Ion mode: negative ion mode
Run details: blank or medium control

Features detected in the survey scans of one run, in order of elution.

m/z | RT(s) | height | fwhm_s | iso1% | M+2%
331.0309 | 470 | 6.2e4 | 18 | - | -
185.0283 | 470 | 6.2e4 | 22 | - | -
210.0251 | 472 | 8.6e4 | 22 | - | -
175.0098 | 472 | 7.7e4 | 20 | - | -
311.0423 | 472 | 6.7e4 | 22 | - | -
211.0357 | 472 | 6.5e4 | 8 | - | -
136.0388 | 472 | 6.2e4 | 26 | - | -
159.0014 | 474 | 1.2e5 | 69 | - | -
228.2037 | 474 | 8.6e4 | 14 | - | -
378.0725 | 474 | 8.3e4 | 18 | - | -
211.0247 | 474 | 7.5e4 | 30 | - | -
224.9291 | 474 | 6.2e4 | 16 | - | -
293.0417 | 474 | 5.3e4 | 16 | - | -
273.0885 | 476 | 8.1e4 | 60 | - | -
126.9036 | 476 | 7.9e4 | 20 | - | -
121.0644 | 476 | 6.1e4 | 30 | - | -
77.0131 | 478 | 8.5e4 | 40 | - | -
243.1225 | 480 | 1.1e5 | 45 | - | -
237.0043 | 480 | 8.5e4 | 22 | - | -
195.1377 | 480 | 8.5e4 | 66 | - | -
293.0531 | 480 | 7.8e4 | 124 | - | -
165.0541 | 480 | 7.5e4 | 16 | - | -
241.0467 | 480 | 6.3e4 | 18 | - | -
136.0083 | 482 | 1.7e5 | 71 | - | -
155.9924 | 482 | 9.3e4 | 57 | - | -
128.9660 | 482 | 8.8e4 | 34 | - | -
368.0352 | 482 | 8.1e4 | 34 | - | -
153.0291 | 482 | 6.7e4 | 16 | - | -
260.0418 | 482 | 6.6e4 | 54 | - | -
183.0033 | 483 | 1.2e5 | 160 | - | -
123.0549 | 483 | 1.1e5 | 266 | - | -
257.1385 | 483 | 8.6e4 | 82 | - | -
171.0128 | 483 | 8.2e4 | 34 | - | -
141.9368 | 483 | 6.8e4 | 22 | - | -
199.0361 | 483 | 5.6e4 | 12 | - | -
168.0300 | 486 | 1.2e5 | 197 | - | -
295.0206 | 486 | 1.0e5 | 147 | - | -
352.0404 | 486 | 1.0e5 | 40 | - | -
280.2351 | 486 | 8.7e4 | 28 | - | -
139.0498 | 486 | 8.6e4 | 16 | - | -
261.0285 | 486 | 7.3e4 | 40 | - | -
239.1275 | 486 | 6.9e4 | 20 | - | -
242.1749 | 486 | 6.5e4 | 24 | - | -
104.0338 | 486 | 6.3e4 | 16 | - | -
136.0209 | 486 | 5.3e4 | 22 | - | -
125.0957 | 488 | 8.4e4 | 24 | - | -
149.0089 | 488 | 8.2e4 | 57 | - | -
316.0424 | 488 | 7.5e4 | 30 | - | -
177.0120 | 488 | 5.7e4 | 26 | - | -
184.9598 | 488 | 5.6e4 | 32 | - | -
166.0244 | 488 | 5.3e4 | 18 | - | -
225.0236 | 490 | 1.1e5 | 189 | - | -
351.0272 | 490 | 8.8e4 | 36 | - | -
211.0359 | 490 | 8.5e4 | 22 | - | -
140.9641 | 490 | 6.8e4 | 16 | - | -
172.0138 | 492 | 8.5e4 | 54 | - | -
95.0236 | 492 | 8.1e4 | 56 | - | -
82.0283 | 494 | 8.7e4 | 218 | - | -
173.5143 | 494 | 8.6e4 | 67 | - | -
181.9981 | 494 | 7.8e4 | 61 | - | -
97.0280 | 494 | 7.5e4 | 20 | - | -
142.0032 | 494 | 6.2e4 | 20 | - | -
330.0269 | 496 | 9.9e4 | 24 | - | -
122.9920 | 496 | 8.8e4 | 40 | - | -
155.0448 | 496 | 7.0e4 | 28 | - | -
103.9974 | 498 | 1.3e5 | 261 | - | -
153.0189 | 498 | 5.7e4 | 16 | - | -
263.0312 | 500 | 1.7e5 | 40 | - | -
152.9926 | 500 | 1.6e5 | 135 | - | -
243.1225 | 500 | 6.3e4 | 10 | - | -
290.0156 | 502 | 9.4e4 | 62 | - | -
275.0314 | 502 | 7.6e4 | 36 | - | -
210.0505 | 502 | 6.5e4 | 20 | - | -
151.0497 | 503 | 9.7e4 | 303 | - | -
248.0253 | 503 | 8.7e4 | 24 | - | -
238.1073 | 503 | 8.1e4 | 46 | - | -
184.9597 | 503 | 7.3e4 | 12 | - | -
183.0297 | 505 | 9.1e4 | 208 | - | -
242.0307 | 505 | 8.7e4 | 24 | - | -
406.9004 | 505 | 7.8e4 | 62 | - | -
170.0173 | 505 | 7.7e4 | 44 | - | -
199.1326 | 507 | 1.4e5 | 400 | - | -
193.1220 | 507 | 8.6e4 | 34 | - | -
192.0037 | 507 | 7.4e4 | 24 | - | -
87.0266 | 507 | 7.2e4 | 14 | - | -
406.0422 | 507 | 7.0e4 | 22 | - | -
393.0584 | 507 | 6.9e4 | 16 | - | -
89.0423 | 507 | 6.8e4 | 22 | - | -
94.9916 | 507 | 6.7e4 | 36 | - | -
213.1118 | 509 | 1.1e5 | 76 | - | -
183.0648 | 509 | 8.8e4 | 85 | - | -
243.0245 | 509 | 6.7e4 | 10 | - | -
129.0178 | 509 | 5.9e4 | 31 | - | -
124.0013 | 509 | 5.7e4 | 14 | - | -
186.1122 | 512 | 1.1e5 | 102 | - | -
270.0259 | 512 | 1.0e5 | 208 | - | -
125.0592 | 512 | 9.9e4 | 146 | - | -
118.0494 | 512 | 9.0e4 | 39 | - | -
237.0043 | 512 | 8.2e4 | 16 | - | -
140.9639 | 512 | 7.4e4 | 16 | - | -
227.1277 | 512 | 6.8e4 | 54 | - | -
327.0372 | 512 | 6.4e4 | 46 | - | -
115.0498 | 514 | 5.9e4 | 16 | - | -
79.9554 | 514 | 5.7e4 | 12 | - | -
133.0855 | 516 | 8.4e4 | 26 | - | -
149.9878 | 518 | 1.4e5 | 37 | - | -
124.9931 | 520 | 1.7e5 | 26 | - | -
136.0388 | 520 | 7.2e4 | 72 | - | -
330.0269 | 520 | 5.9e4 | 20 | - | -
111.9359 | 520 | 5.6e4 | 11 | - | -
325.1827 | 520 | 5.4e4 | 28 | - | -
170.0808 | 521 | 1.0e5 | 132 | - | -
301.0104 | 521 | 7.4e4 | 30 | - | -
116.0419 | 524 | 8.8e4 | 112 | - | -
243.1227 | 524 | 8.5e4 | 166 | - | -
297.0268 | 524 | 6.6e4 | 24 | - | -
148.0599 | 524 | 6.6e4 | 15 | - | -
122.9920 | 524 | 6.3e4 | 18 | - | -
83.9926 | 524 | 6.1e4 | 36 | - | -
241.1435 | 524 | 5.1e4 | 20 | - | -
83.0488 | 525 | 1.1e5 | 113 | - | -
99.0073 | 525 | 1.0e5 | 153 | - | -
128.0702 | 525 | 8.4e4 | 44 | - | -
153.0291 | 525 | 8.0e4 | 28 | - | -
368.0354 | 525 | 6.4e4 | 28 | - | -
105.0178 | 527 | 1.8e5 | 371 | - | -
162.9586 | 527 | 1.0e5 | 96 | - | -
197.0806 | 527 | 9.7e4 | 214 | - | -
253.2162 | 527 | 9.4e4 | 156 | - | -
215.0197 | 527 | 9.1e4 | 46 | - | -
239.1277 | 529 | 7.9e4 | 15 | - | -
241.0468 | 529 | 7.3e4 | 22 | - | -
100.0389 | 531 | 1.7e5 | 203 | - | -
149.0593 | 531 | 1.3e5 | 153 | - | -
235.0095 | 531 | 9.9e4 | 106 | - | -
139.9741 | 531 | 9.3e4 | 200 | - | -
91.0490 | 531 | 8.6e4 | 16 | - | -
204.0231 | 531 | 8.0e4 | 72 | - | -
243.0248 | 531 | 7.2e4 | 16 | - | -
273.0884 | 531 | 6.8e4 | 16 | - | -
174.5047 | 531 | 6.7e4 | 50 | - | -
224.9290 | 531 | 6.5e4 | 32 | - | -
328.9235 | 531 | 6.3e4 | 46 | - | -
166.0241 | 531 | 5.7e4 | 40 | - | -
119.0002 | 533 | 8.2e4 | 50 | - | -
243.1592 | 533 | 6.8e4 | 20 | - | -
92.0240 | 533 | 6.5e4 | 24 | - | -
112.0138 | 535 | 8.7e4 | 117 | - | -
205.1585 | 535 | 7.3e4 | 12 | - | -
316.0422 | 535 | 6.9e4 | 61 | - | -
172.1045 | 535 | 6.0e4 | 24 | - | -
390.0480 | 535 | 5.9e4 | 15 | - | -
208.0153 | 537 | 1.5e5 | 108 | - | -
154.9459 | 537 | 1.1e5 | 164 | - | -
167.0083 | 537 | 8.7e4 | 206 | - | -
155.9924 | 537 | 8.2e4 | 202 | - | -
333.0266 | 537 | 7.6e4 | 38 | - | -
197.0299 | 537 | 5.5e4 | 28 | - | -
275.0313 | 537 | 5.4e4 | 28 | - | -
266.0422 | 540 | 8.2e4 | 38 | - | -
76.9685 | 540 | 6.4e4 | 18 | - | -
208.0352 | 542 | 1.6e5 | 72 | - | -
361.0942 | 542 | 9.1e4 | 83 | - | -
242.0308 | 542 | 9.1e4 | 90 | - | -
211.0964 | 542 | 7.4e4 | 44 | - | -
189.0040 | 542 | 6.2e4 | 8 | - | -
115.0022 | 542 | 5.6e4 | 17 | - | -
173.0440 | 542 | 5.5e4 | 14 | - | -
150.0008 | 544 | 1.7e5 | 16 | - | -
125.0026 | 544 | 1.6e5 | 42 | - | -
125.0957 | 544 | 8.2e4 | 22 | - | -
368.0543 | 544 | 7.9e4 | 18 | - | -
194.9816 | 544 | 7.1e4 | 16 | - | -
352.0408 | 544 | 7.0e4 | 24 | - | -
378.0729 | 544 | 6.6e4 | 18 | - | -
97.0280 | 546 | 7.1e4 | 58 | - | -
215.1276 | 546 | 7.1e4 | 20 | - | -
128.0113 | 546 | 7.0e4 | 48 | - | -
225.1118 | 546 | 5.9e4 | 18 | - | -
221.0205 | 546 | 5.9e4 | 20 | - | -
140.9640 | 547 | 9.1e4 | 103 | - | -
193.0252 | 547 | 4.9e4 | 14 | - | -
136.0082 | 549 | 1.6e5 | 46 | - | -
125.0039 | 549 | 7.4e4 | 12 | - | -
111.9360 | 549 | 7.0e4 | 22 | - | -
210.0252 | 549 | 6.5e4 | 22 | - | -
136.0208 | 549 | 6.3e4 | 24 | - | -
89.0423 | 549 | 6.3e4 | 16 | - | -
409.0531 | 549 | 6.1e4 | 42 | - | -
125.0229 | 551 | 9.5e4 | 120 | - | -
140.0338 | 551 | 6.4e4 | 18 | - | -
239.0584 | 551 | 6.0e4 | 24 | - | -
120.0189 | 553 | 8.9e4 | 88 | - | -
185.0284 | 553 | 6.6e4 | 30 | - | -
135.9464 | 553 | 6.0e4 | 18 | - | -
156.0111 | 555 | 6.9e4 | 18 | - | -
180.9878 | 555 | 6.1e4 | 24 | - | -
172.1411 | 555 | 5.8e4 | 36 | - | -
261.0287 | 555 | 5.4e4 | 30 | - | -
133.0857 | 558 | 6.2e4 | 22 | - | -
239.1278 | 558 | 6.2e4 | 18 | - | -
149.0090 | 558 | 6.0e4 | 10 | - | -
177.0121 | 558 | 5.9e4 | 30 | - | -
112.0025 | 560 | 1.7e5 | 271 | - | -
149.9877 | 560 | 1.4e5 | 16 | - | -
117.0672 | 560 | 7.2e4 | 38 | - | -
377.0157 | 560 | 6.9e4 | 20 | - | -
150.0294 | 562 | 8.8e4 | 41 | - | -
172.0137 | 562 | 7.6e4 | 37 | - | -
278.0420 | 562 | 6.8e4 | 34 | - | -
228.9991 | 564 | 8.3e4 | 144 | - | -
216.9990 | 564 | 8.1e4 | 236 | - | -
148.0599 | 564 | 7.4e4 | 20 | - | -
88.0470 | 564 | 7.3e4 | 22 | - | -
305.0317 | 564 | 7.2e4 | 14 | - | -
77.0131 | 564 | 7.0e4 | 80 | - | -
90.0082 | 564 | 6.4e4 | 12 | - | -
208.0149 | 566 | 1.3e5 | 85 | - | -
145.0968 | 566 | 1.2e5 | 80 | - | -
71.0124 | 566 | 8.2e4 | 70 | - | -
111.0073 | 566 | 6.6e4 | 20 | - | -
239.1389 | 568 | 1.0e5 | 37 | - | -
152.9698 | 568 | 7.2e4 | 24 | - | -
368.0355 | 568 | 6.6e4 | 14 | - | -
180.0651 | 568 | 6.3e4 | 22 | - | -
193.1219 | 568 | 6.1e4 | 14 | - | -
111.0437 | 570 | 9.1e4 | 154 | - | -
122.9921 | 570 | 8.8e4 | 34 | - | -
180.0069 | 570 | 8.0e4 | 24 | - | -
111.9360 | 570 | 7.2e4 | 22 | - | -
118.0495 | 570 | 7.0e4 | 38 | - | -
195.0030 | 570 | 6.2e4 | 16 | - | -
83.0488 | 572 | 1.1e5 | 148 | - | -
153.0291 | 572 | 8.5e4 | 48 | - | -
238.1071 | 572 | 8.0e4 | 18 | - | -
144.0731 | 572 | 7.9e4 | 28 | - | -
303.0261 | 572 | 7.6e4 | 22 | - | -
124.0023 | 572 | 7.1e4 | 32 | - | -
261.1485 | 572 | 6.3e4 | 8 | - | -
250.0355 | 574 | 8.3e4 | 138 | - | -
85.0110 | 574 | 7.4e4 | 64 | - | -
136.0084 | 576 | 1.6e5 | 53 | - | -
166.0243 | 576 | 7.1e4 | 40 | - | -
200.1723 | 576 | 6.8e4 | 34 | - | -
163.0387 | 576 | 5.0e4 | 22 | - | -
124.9931 | 578 | 1.6e5 | 76 | - | -
241.1070 | 578 | 1.1e5 | 256 | - | -
130.0576 | 578 | 1.0e5 | 60 | - | -
183.0033 | 578 | 9.7e4 | 232 | - | -
290.0156 | 578 | 8.2e4 | 22 | - | -
213.1119 | 578 | 8.1e4 | 64 | - | -
183.0648 | 578 | 7.9e4 | 20 | - | -
133.0644 | 578 | 7.1e4 | 52 | - | -
241.0469 | 578 | 5.5e4 | 10 | - | -
235.0095 | 580 | 7.3e4 | 46 | - | -
134.0345 | 580 | 6.5e4 | 28 | - | -
301.0105 | 580 | 6.0e4 | 28 | - | -
149.0090 | 580 | 4.9e4 | 16 | - | -
215.0198 | 582 | 7.0e4 | 34 | - | -
92.9999 | 582 | 6.8e4 | 49 | - | -
150.0544 | 582 | 6.8e4 | 37 | - | -
215.1275 | 582 | 6.6e4 | 30 | - | -
129.0290 | 582 | 6.3e4 | 20 | - | -
205.9961 | 582 | 5.6e4 | 28 | - | -
177.9880 | 584 | 1.6e5 | 32 | - | -
194.9385 | 584 | 6.0e4 | 26 | - | -
172.1046 | 586 | 9.0e4 | 156 | - | -
260.0416 | 586 | 6.4e4 | 70 | - | -
305.0318 | 586 | 6.1e4 | 18 | - | -
253.0187 | 588 | 8.2e4 | 30 | - | -
102.0263 | 588 | 6.2e4 | 18 | - | -
134.9592 | 588 | 5.1e4 | 12 | - | -
208.0169 | 590 | 8.0e4 | 28 | - | -
248.0788 | 590 | 7.2e4 | 18 | - | -
169.0490 | 590 | 6.7e4 | 16 | - | -
195.1377 | 592 | 1.0e5 | 62 | - | -
163.0597 | 592 | 9.5e4 | 128 | - | -
328.9236 | 592 | 7.5e4 | 84 | - | -
83.9927 | 592 | 6.7e4 | 70 | - | -
232.0462 | 592 | 5.5e4 | 18 | - | -
330.0268 | 592 | 5.2e4 | 14 | - | -
255.0262 | 592 | 4.3e4 | 24 | - | -
91.0296 | 593 | 1.7e5 | 20 | - | -
208.0352 | 593 | 1.4e5 | 42 | - | -
152.0701 | 593 | 1.2e5 | 48 | - | -
257.1020 | 593 | 1.0e5 | 94 | - | -
352.0406 | 593 | 6.5e4 | 28 | - | -
139.0750 | 593 | 6.2e4 | 44 | - | -
193.0252 | 593 | 5.5e4 | 16 | - | -
136.0083 | 595 | 1.5e5 | 28 | - | -
228.2037 | 595 | 8.5e4 | 54 | - | -
95.0236 | 595 | 7.7e4 | 64 | - | -
325.1829 | 595 | 6.7e4 | 18 | - | -
390.0477 | 595 | 6.7e4 | 18 | - | -
119.0003 | 595 | 6.4e4 | 8 | - | -
180.0070 | 595 | 6.2e4 | 14 | - | -
261.0285 | 595 | 5.5e4 | 22 | - | -
125.0025 | 597 | 1.4e5 | 36 | - | -
217.1069 | 597 | 1.0e5 | 54 | - | -
139.0498 | 597 | 8.9e4 | 65 | - | -
173.0441 | 597 | 8.7e4 | 50 | - | -
91.0490 | 597 | 8.3e4 | 102 | - | -
159.0015 | 597 | 8.1e4 | 14 | - | -
166.0498 | 597 | 6.7e4 | 48 | - | -
171.0128 | 597 | 5.6e4 | 32 | - | -
118.0494 | 600 | 7.5e4 | 98 | - | -
185.0284 | 600 | 7.3e4 | 10 | - | -
174.5047 | 600 | 6.5e4 | 24 | - | -
136.0084 | 602 | 1.4e5 | 42 | - | -
183.0648 | 602 | 6.6e4 | 29 | - | -
138.9423 | 602 | 6.5e4 | 24 | - | -
266.0423 | 602 | 6.2e4 | 20 | - | -
125.0957 | 604 | 8.4e4 | 66 | - | -
278.0137 | 604 | 7.3e4 | 25 | - | -
238.1073 | 604 | 7.3e4 | 20 | - | -
243.1592 | 604 | 5.9e4 | 28 | - | -
116.9581 | 604 | 4.8e4 | 27 | - | -
381.2014 | 606 | 8.0e4 | 56 | - | -
141.9363 | 606 | 6.1e4 | 30 | - | -
237.0903 | 608 | 7.1e4 | 18 | - | -
227.1276 | 608 | 6.5e4 | 22 | - | -
311.1674 | 610 | 8.3e4 | 31 | - | -
177.0907 | 610 | 8.1e4 | 8 | - | -
282.2509 | 610 | 8.1e4 | 64 | - | -
356.0635 | 610 | 6.8e4 | 17 | - | -
184.9665 | 610 | 6.7e4 | 37 | - | -
121.0644 | 610 | 4.7e4 | 23 | - | -
192.0036 | 612 | 5.7e4 | 16 | - | -
257.1385 | 614 | 8.8e4 | 71 | - | -
152.9697 | 614 | 6.5e4 | 22 | - | -
87.0267 | 614 | 5.6e4 | 18 | - | -
79.9554 | 614 | 5.1e4 | 14 | - | -
187.0598 | 616 | 6.3e4 | 14 | - | -
111.9360 | 616 | 6.2e4 | 12 | - | -
124.9931 | 618 | 1.4e5 | 55 | - | -
125.0043 | 618 | 7.6e4 | 18 | - | -
170.9954 | 618 | 7.1e4 | 56 | - | -
134.9594 | 618 | 6.8e4 | 16 | - | -
250.9466 | 618 | 5.8e4 | 44 | - | -
150.0294 | 620 | 6.8e4 | 18 | - | -
178.0244 | 620 | 6.6e4 | 18 | - | -
180.0651 | 620 | 5.9e4 | 30 | - | -
117.0673 | 620 | 5.7e4 | 23 | - | -
183.1013 | 622 | 1.2e5 | 194 | - | -
89.0422 | 622 | 4.9e4 | 26 | - | -
255.1227 | 624 | 1.1e5 | 140 | - | -
138.9394 | 624 | 9.3e4 | 190 | - | -
200.1723 | 624 | 8.0e4 | 78 | - | -
255.0262 | 624 | 5.1e4 | 22 | - | -
115.0498 | 624 | 4.2e4 | 18 | - | -
266.0884 | 626 | 8.6e4 | 401 | - | -
211.0964 | 626 | 5.7e4 | 8 | - | -
205.0069 | 628 | 8.0e4 | 48 | - | -
97.0280 | 628 | 7.3e4 | 84 | - | -
169.1219 | 628 | 6.0e4 | 34 | - | -
156.0111 | 630 | 8.4e4 | 62 | - | -
253.0187 | 630 | 8.1e4 | 42 | - | -
239.1389 | 630 | 7.8e4 | 39 | - | -
158.9330 | 630 | 7.5e4 | 20 | - | -
168.1016 | 630 | 7.3e4 | 54 | - | -
325.1829 | 630 | 7.0e4 | 30 | - | -
174.5047 | 630 | 5.5e4 | 20 | - | -
128.0113 | 630 | 5.3e4 | 26 | - | -
160.5105 | 632 | 1.4e5 | 62 | - | -
136.9384 | 632 | 9.5e4 | 22 | - | -
368.0350 | 632 | 7.8e4 | 30 | - | -
102.0080 | 632 | 7.6e4 | 49 | - | -
302.0153 | 632 | 5.8e4 | 12 | - | -
129.0372 | 632 | 5.2e4 | 24 | - | -
251.0505 | 632 | 3.9e4 | 16 | - | -
136.0084 | 634 | 1.4e5 | 38 | - | -
238.0469 | 634 | 1.4e5 | 123 | - | -
283.0476 | 634 | 8.1e4 | 62 | - | -
167.0699 | 634 | 7.3e4 | 18 | - | -
290.0154 | 634 | 7.2e4 | 28 | - | -
183.0649 | 634 | 6.9e4 | 16 | - | -
153.0291 | 634 | 6.9e4 | 30 | - | -
127.0497 | 634 | 6.6e4 | 36 | - | -
111.9359 | 634 | 6.2e4 | 10 | - | -
357.0477 | 634 | 6.1e4 | 22 | - | -
237.0044 | 634 | 5.8e4 | 16 | - | -
159.0014 | 634 | 5.8e4 | 26 | - | -
295.0211 | 634 | 5.5e4 | 20 | - | -
351.0273 | 634 | 5.1e4 | 18 | - | -
122.9920 | 636 | 1.0e5 | 62 | - | -
376.0318 | 636 | 9.1e4 | 144 | - | -
99.0073 | 636 | 9.1e4 | 100 | - | -
261.0284 | 636 | 4.5e4 | 26 | - | -
102.0182 | 638 | 1.5e5 | 158 | - | -
308.0464 | 638 | 9.8e4 | 20 | - | -
260.0418 | 638 | 5.3e4 | 76 | - | -
135.0015 | 640 | 9.4e4 | 131 | - | -
305.0317 | 640 | 8.6e4 | 42 | - | -
119.0003 | 640 | 6.7e4 | 46 | - | -
124.0025 | 640 | 6.5e4 | 46 | - | -
149.9879 | 642 | 9.5e4 | 12 | - | -
168.0299 | 642 | 9.5e4 | 38 | - | -
249.0155 | 642 | 8.9e4 | 120 | - | -
180.0068 | 642 | 7.7e4 | 30 | - | -
409.0531 | 642 | 7.0e4 | 90 | - | -
